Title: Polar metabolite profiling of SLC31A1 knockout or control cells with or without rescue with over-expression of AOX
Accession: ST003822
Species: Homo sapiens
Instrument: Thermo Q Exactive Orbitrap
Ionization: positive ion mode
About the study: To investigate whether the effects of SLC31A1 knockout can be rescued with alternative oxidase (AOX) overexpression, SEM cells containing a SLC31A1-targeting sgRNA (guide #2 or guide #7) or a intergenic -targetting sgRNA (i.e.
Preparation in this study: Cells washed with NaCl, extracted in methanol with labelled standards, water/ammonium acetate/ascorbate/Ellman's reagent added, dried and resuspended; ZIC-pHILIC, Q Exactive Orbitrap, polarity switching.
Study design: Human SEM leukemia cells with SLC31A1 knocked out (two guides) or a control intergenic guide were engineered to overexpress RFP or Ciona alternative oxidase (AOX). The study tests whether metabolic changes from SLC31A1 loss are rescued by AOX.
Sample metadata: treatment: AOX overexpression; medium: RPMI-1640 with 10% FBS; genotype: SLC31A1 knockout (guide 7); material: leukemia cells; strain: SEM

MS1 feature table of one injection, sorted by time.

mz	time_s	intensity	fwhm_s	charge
326.253	245	3.8e4	15	-
154.044	245	2.9e4	25	-
254.108	245	2.6e4	12	-
286.092	247	1.6e5	27	1
319.019	247	7.0e4	19	-
158.190	247	5.4e4	60	-
168.089	247	5.3e4	54	-
262.201	247	5.2e4	21	-
164.082	247	3.3e4	13	-
306.081	248	5.6e4	21	-
355.063	248	3.6e4	27	-
284.124	248	3.5e4	24	-
217.082	248	2.9e4	15	-
167.106	248	2.7e4	29	-
870.939	250	4.9e4	133	-
246.097	250	4.7e4	60	-
215.139	250	4.7e4	84	-
904.585	250	4.5e4	32	-
274.103	250	3.0e4	30	-
128.034	251	5.9e4	19	-
174.095	251	5.6e4	22	-
136.112	251	3.5e4	53	-
210.043	253	1.1e5	41	-
267.097	253	3.8e4	22	-
791.555	253	3.4e4	34	-
188.055	253	2.9e4	12	-
89.995	254	1.9e5	29	-
148.087	254	8.1e4	18	-
347.107	254	5.7e4	21	-
298.103	254	5.4e4	59	-
576.003	255	9.5e4	27	-
869.937	255	9.2e4	142	-
218.139	255	8.2e4	25	-
256.970	255	4.3e4	10	-
147.055	255	4.0e4	52	-
207.124	255	3.2e4	32	-
797.618	255	3.0e4	9	-
90.547	255	2.9e4	15	-
216.106	255	2.9e4	12	-
184.108	257	1.0e5	27	-
413.786	257	6.4e4	10	-
245.065	257	4.6e4	13	-
199.071	257	4.4e4	47	-
228.232	257	4.2e4	37	-
115.069	257	4.0e4	18	-
315.051	257	4.0e4	24	-
834.595	257	3.8e4	27	-
434.311	257	3.2e4	27	-
482.404	257	3.1e4	25	-
329.097	257	3.0e4	28	-
384.085	257	2.7e4	37	-
202.493	257	2.7e4	9	-
446.111	258	4.1e4	56	-
185.100	258	4.1e4	22	-
403.004	258	3.5e4	30	-
403.303	258	2.8e4	9	-
785.582	258	2.7e4	24	-
814.970	260	1.0e5	28	-
809.893	260	8.3e4	56	-
184.097	260	6.1e4	92	-
394.287	260	5.0e4	31	-
745.553	260	3.0e4	13	-
241.155	261	1.2e5	31	-
202.107	261	1.2e5	100	-
724.523	261	5.2e4	25	-
237.170	261	3.7e4	91	-
744.585	261	3.5e4	22	-
170.045	261	2.9e4	9	-
315.122	263	7.9e4	10	-
413.959	263	6.7e4	31	-
753.554	263	4.9e4	24	-
174.057	263	4.6e4	44	-
90.547	263	2.8e4	16	-
871.935	263	2.8e4	10	-
301.102	264	7.4e4	90	-
283.175	264	5.3e4	43	-
768.580	264	4.4e4	44	-
813.613	264	4.2e4	16	-
809.582	264	3.8e4	22	-
168.123	264	3.4e4	50	-
766.530	264	3.1e4	22	-
308.097	264	2.9e4	21	-
290.269	264	2.6e4	16	-
212.103	266	1.6e5	19	-
836.605	266	4.7e4	27	-
192.138	266	3.2e4	77	-
338.341	266	2.6e4	21	-
200.103	266	2.5e4	10	-
187.180	267	1.5e5	18	-
158.118	267	1.2e5	25	-
332.148	267	9.7e4	35	-
782.563	267	5.5e4	38	1
185.101	267	5.1e4	18	-
718.569	267	4.9e4	40	-
198.149	267	3.5e4	47	-
735.568	267	3.2e4	22	-
794.599	269	3.5e4	25	-
256.082	269	2.7e4	40	-
770.557	269	2.7e4	9	-
288.071	269	2.6e4	12	-
